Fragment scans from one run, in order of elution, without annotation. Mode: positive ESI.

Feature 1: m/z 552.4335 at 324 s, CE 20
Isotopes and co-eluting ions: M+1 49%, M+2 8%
| m/z | rel. int. |
|---|---|
| 109.099 | 99 |
| 119.089 | 72 |
| 121.096 | 43 |
| 133.059 | 37 |
| 133.103 | 100 |
| 135.112 | 41 |
| 145.103 | 87 |
| 159.121 | 59 |
| 161.133 | 39 |
| 169.108 | 36 |
| 171.115 | 43 |
| 173.130 | 33 |
| 177.122 | 29 |
| 177.165 | 72 |
| 186.146 | 38 |
| 197.138 | 55 |
| 203.180 | 54 |
| 209.134 | 63 |
| 240.168 | 39 |
| 418.332 | 30 |
| 460.380 | 81 |
| 552.439 | 59 |

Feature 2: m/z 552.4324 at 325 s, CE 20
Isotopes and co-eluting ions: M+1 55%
| m/z | rel. int. |
|---|---|
| 105.070 | 41 |
| 107.084 | 27 |
| 109.100 | 51 |
| 119.087 | 79 |
| 121.101 | 53 |
| 131.085 | 54 |
| 133.101 | 51 |
| 135.109 | 38 |
| 145.096 | 100 |
| 155.073 | 30 |
| 157.098 | 44 |
| 157.107 | 27 |
| 173.133 | 34 |
| 177.168 | 30 |
| 197.130 | 44 |
| 207.119 | 39 |
| 213.160 | 30 |
| 225.166 | 28 |
| 239.186 | 42 |
| 271.215 | 33 |
| 460.374 | 61 |
| 461.376 | 34 |

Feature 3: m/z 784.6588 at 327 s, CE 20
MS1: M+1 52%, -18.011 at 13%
| m/z | rel. int. |
|---|---|
| 107.090 | 10 |
| 109.102 | 12 |
| 121.099 | 13 |
| 123.117 | 16 |
| 135.126 | 10 |
| 137.131 | 11 |
| 149.131 | 12 |
| 151.075 | 100 |
| 159.116 | 11 |
| 161.131 | 32 |
| 163.146 | 12 |
| 184.075 | 98 |
| 191.104 | 48 |
| 191.117 | 15 |
| 203.100 | 11 |
| 205.131 | 15 |
| 215.168 | 10 |
| 218.204 | 10 |
| 219.120 | 12 |
| 231.203 | 10 |
| 395.371 | 19 |
| 749.598 | 15 |

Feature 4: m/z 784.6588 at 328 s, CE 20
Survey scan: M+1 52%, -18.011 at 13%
| m/z | rel. int. |
|---|---|
| 121.093 | 8 |
| 121.102 | 19 |
| 135.116 | 12 |
| 147.118 | 10 |
| 149.129 | 7 |
| 151.074 | 89 |
| 152.077 | 8 |
| 161.137 | 8 |
| 163.146 | 8 |
| 184.069 | 100 |
| 184.083 | 22 |
| 187.150 | 9 |
| 191.105 | 35 |
| 203.180 | 10 |
| 205.115 | 13 |
| 217.196 | 11 |
| 243.210 | 9 |
| 295.237 | 10 |
| 325.269 | 15 |
| 444.383 | 10 |
| 667.525 | 18 |
| 749.630 | 12 |

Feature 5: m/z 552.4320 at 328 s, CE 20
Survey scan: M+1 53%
| m/z | rel. int. |
|---|---|
| 107.079 | 38 |
| 107.091 | 78 |
| 109.100 | 50 |
| 119.084 | 44 |
| 121.103 | 79 |
| 133.103 | 39 |
| 135.122 | 38 |
| 137.123 | 39 |
| 137.130 | 40 |
| 145.106 | 87 |
| 147.119 | 47 |
| 157.101 | 94 |
| 161.136 | 59 |
| 171.117 | 100 |
| 174.137 | 42 |
| 175.150 | 45 |
| 195.121 | 46 |
| 207.120 | 44 |
| 238.176 | 43 |
| 265.191 | 45 |
| 460.375 | 43 |
| 552.439 | 74 |

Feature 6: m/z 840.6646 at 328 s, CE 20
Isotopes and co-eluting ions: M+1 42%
| m/z | rel. int. |
|---|---|
| 109.103 | 5 |
| 125.002 | 5 |
| 135.120 | 6 |
| 147.115 | 8 |
| 151.148 | 5 |
| 161.130 | 7 |
| 161.141 | 5 |
| 163.147 | 4 |
| 175.148 | 7 |
| 184.072 | 100 |
| 189.158 | 9 |
| 243.211 | 13 |
| 257.231 | 7 |
| 259.246 | 4 |
| 381.342 | 6 |
| 383.224 | 5 |
| 383.370 | 72 |
| 384.364 | 54 |
| 405.269 | 7 |
| 840.671 | 15 |

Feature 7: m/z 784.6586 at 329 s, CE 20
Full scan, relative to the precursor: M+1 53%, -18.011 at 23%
| m/z | rel. int. |
|---|---|
| 121.104 | 21 |
| 135.119 | 15 |
| 149.129 | 13 |
| 149.137 | 20 |
| 151.074 | 75 |
| 159.115 | 9 |
| 161.130 | 12 |
| 163.147 | 12 |
| 177.164 | 22 |
| 184.073 | 100 |
| 184.086 | 29 |
| 185.078 | 9 |
| 189.105 | 25 |
| 191.099 | 18 |
| 191.109 | 33 |
| 203.189 | 13 |
| 205.113 | 14 |
| 272.226 | 9 |
| 285.265 | 11 |
| 287.185 | 19 |
| 464.373 | 23 |
| 749.606 | 16 |

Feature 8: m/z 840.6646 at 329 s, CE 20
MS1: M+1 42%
| m/z | rel. int. |
|---|---|
| 109.099 | 6 |
| 119.087 | 7 |
| 125.129 | 6 |
| 135.117 | 13 |
| 148.091 | 4 |
| 151.150 | 4 |
| 161.130 | 12 |
| 175.151 | 7 |
| 184.073 | 91 |
| 185.065 | 16 |
| 185.080 | 7 |
| 189.158 | 4 |
| 229.196 | 6 |
| 247.237 | 10 |
| 257.227 | 6 |
| 273.256 | 5 |
| 383.367 | 100 |
| 384.362 | 15 |
| 384.384 | 14 |
| 385.378 | 6 |
| 387.252 | 6 |
| 840.657 | 22 |

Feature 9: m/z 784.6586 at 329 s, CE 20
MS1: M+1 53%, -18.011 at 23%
| m/z | rel. int. |
|---|---|
| 109.101 | 15 |
| 121.101 | 17 |
| 123.115 | 9 |
| 134.095 | 31 |
| 137.133 | 11 |
| 151.050 | 12 |
| 151.072 | 76 |
| 159.112 | 19 |
| 184.067 | 59 |
| 184.075 | 100 |
| 191.104 | 11 |
| 191.113 | 18 |
| 203.153 | 12 |
| 203.179 | 21 |
| 205.121 | 19 |
| 209.142 | 10 |
| 231.138 | 15 |
| 245.229 | 22 |
| 369.342 | 12 |
| 407.358 | 19 |
| 407.383 | 22 |
| 749.604 | 21 |

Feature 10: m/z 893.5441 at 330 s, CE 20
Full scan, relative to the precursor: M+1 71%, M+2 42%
| m/z | rel. int. |
|---|---|
| 481.190 | 6 |
| 555.226 | 75 |
| 556.226 | 36 |
| 557.208 | 5 |
| 557.233 | 10 |
| 614.237 | 100 |
| 615.244 | 90 |
| 616.243 | 43 |
| 617.253 | 14 |
| 893.545 | 20 |

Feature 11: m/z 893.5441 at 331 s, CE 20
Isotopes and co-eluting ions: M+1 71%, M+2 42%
| m/z | rel. int. |
|---|---|
| 555.224 | 65 |
| 556.225 | 33 |
| 557.227 | 16 |
| 614.237 | 100 |
| 615.243 | 90 |
| 616.246 | 45 |
| 617.247 | 16 |
| 893.541 | 18 |

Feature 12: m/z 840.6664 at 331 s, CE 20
| m/z | rel. int. |
|---|---|
| 147.117 | 8 |
| 161.134 | 7 |
| 184.073 | 100 |
| 189.160 | 5 |
| 217.192 | 5 |
| 248.172 | 5 |
| 257.228 | 8 |
| 383.322 | 4 |
| 383.366 | 73 |
| 384.370 | 52 |

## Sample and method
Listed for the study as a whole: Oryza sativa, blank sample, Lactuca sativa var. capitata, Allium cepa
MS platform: Waters Xevo G2 Q-Tof
Run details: tissue: leaf, stem; cultivar: Coconut ice; growth med: soil (promix and vermiculite)
Dataset: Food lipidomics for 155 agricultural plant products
